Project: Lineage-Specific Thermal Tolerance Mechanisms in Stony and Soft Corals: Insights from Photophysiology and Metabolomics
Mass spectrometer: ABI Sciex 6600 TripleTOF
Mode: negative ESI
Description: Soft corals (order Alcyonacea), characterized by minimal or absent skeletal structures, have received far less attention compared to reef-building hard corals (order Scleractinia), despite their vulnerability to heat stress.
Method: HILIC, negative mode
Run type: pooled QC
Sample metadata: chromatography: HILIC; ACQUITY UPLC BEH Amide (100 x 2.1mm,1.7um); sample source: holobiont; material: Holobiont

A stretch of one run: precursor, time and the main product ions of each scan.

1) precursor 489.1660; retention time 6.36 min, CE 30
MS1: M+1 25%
#Mass,abundance
59.014,5
102.053,13
128.037,5
145.062,15
145.075,11
146.046,100
147.034,8
147.050,27
221.074,23

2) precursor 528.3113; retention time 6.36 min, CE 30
#Mass,abundance
528.072,25
528.153,30
528.181,15
528.287,50
528.304,20
528.317,100

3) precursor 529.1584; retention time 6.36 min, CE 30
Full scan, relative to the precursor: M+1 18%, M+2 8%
#Mass,abundance
131.046,4
247.065,20
331.074,12
331.087,6
355.240,18
359.042,24
529.166,100

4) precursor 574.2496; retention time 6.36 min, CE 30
#Mass,abundance
544.231,89
544.250,59
556.240,100
574.249,81

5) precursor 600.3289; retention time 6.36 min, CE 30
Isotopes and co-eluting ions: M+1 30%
#Mass,abundance
556.293,17
582.321,10
600.330,100

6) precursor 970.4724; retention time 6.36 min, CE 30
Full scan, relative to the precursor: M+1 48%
#Mass,abundance
970.445,25
970.473,100
970.507,21
970.529,25

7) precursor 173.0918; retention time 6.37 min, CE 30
#Mass,abundance
42.000,3
76.970,14
136.935,100
154.946,15

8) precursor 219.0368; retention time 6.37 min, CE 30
#Mass,abundance
59.017,100
118.925,32
124.829,16

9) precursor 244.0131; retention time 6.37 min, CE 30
#Mass,abundance
63.990,100

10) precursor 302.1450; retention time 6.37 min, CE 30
#Mass,abundance
59.013,8
72.989,38
230.115,100

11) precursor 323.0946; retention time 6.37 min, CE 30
#Mass,abundance
59.014,100

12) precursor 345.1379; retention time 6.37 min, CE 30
#Mass,abundance
100.038,71
200.169,100

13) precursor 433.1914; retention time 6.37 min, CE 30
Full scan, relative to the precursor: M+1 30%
#Mass,abundance
389.162,100

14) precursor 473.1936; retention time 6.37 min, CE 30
#Mass,abundance
89.025,4
113.036,12
127.053,2
131.046,100
186.124,4
257.161,4
443.238,6
443.266,37
455.257,10

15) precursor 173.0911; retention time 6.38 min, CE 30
#Mass,abundance
59.969,3
76.972,24
136.938,100
154.946,26

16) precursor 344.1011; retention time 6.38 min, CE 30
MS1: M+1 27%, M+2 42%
#Mass,abundance
62.992,30
100.040,48
164.040,100

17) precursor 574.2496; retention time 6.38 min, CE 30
#Mass,abundance
574.249,100
574.277,59
574.332,22

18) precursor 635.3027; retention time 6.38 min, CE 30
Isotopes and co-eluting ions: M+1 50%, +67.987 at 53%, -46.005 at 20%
#Mass,abundance
527.290,14
591.284,49
605.264,17
605.316,17
635.306,100

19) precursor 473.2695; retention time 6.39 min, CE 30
#Mass,abundance
101.022,3
113.033,3
131.046,57
145.099,4
186.124,6
199.115,3
202.122,2
216.131,3
221.059,4
273.154,2
297.165,2
327.164,3
342.253,3
395.203,4
399.258,9
399.283,4
401.924,3
429.251,14
443.265,38
455.258,9
473.272,100

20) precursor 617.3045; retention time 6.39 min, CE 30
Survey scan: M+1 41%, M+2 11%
#Mass,abundance
361.138,1
461.199,1
471.194,4
617.307,100

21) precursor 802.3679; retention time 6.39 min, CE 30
#Mass,abundance
145.064,10
617.326,100
770.999,22

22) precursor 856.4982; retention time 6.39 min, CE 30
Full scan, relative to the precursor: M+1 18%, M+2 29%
#Mass,abundance
856.391,18
856.441,14
856.482,100

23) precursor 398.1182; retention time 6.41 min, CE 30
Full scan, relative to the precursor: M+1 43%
#Mass,abundance
61.989,100
141.021,7
143.053,5
144.112,10
146.047,7
232.934,3
242.145,16
313.972,7

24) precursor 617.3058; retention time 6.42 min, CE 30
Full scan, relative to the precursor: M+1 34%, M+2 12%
#Mass,abundance
303.145,1
471.200,1
617.310,100

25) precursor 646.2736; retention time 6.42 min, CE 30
#Mass,abundance
61.989,21
628.281,100

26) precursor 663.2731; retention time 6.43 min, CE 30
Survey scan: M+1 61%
#Mass,abundance
145.059,95
626.304,66
645.153,100

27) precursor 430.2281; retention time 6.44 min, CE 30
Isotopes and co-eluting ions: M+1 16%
#Mass,abundance
87.054,2
129.066,11
145.098,12
158.090,3
158.122,3
229.161,2
300.205,10
342.210,6
386.205,100
386.234,10

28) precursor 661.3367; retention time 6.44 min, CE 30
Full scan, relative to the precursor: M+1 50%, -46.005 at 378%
#Mass,abundance
386.208,16
599.398,100
643.337,62

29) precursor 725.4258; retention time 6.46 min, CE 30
#Mass,abundance
141.015,1
654.374,4
654.402,2
681.411,4
698.420,27
725.431,100

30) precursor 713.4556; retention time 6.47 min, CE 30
#Mass,abundance
695.442,100
713.460,61
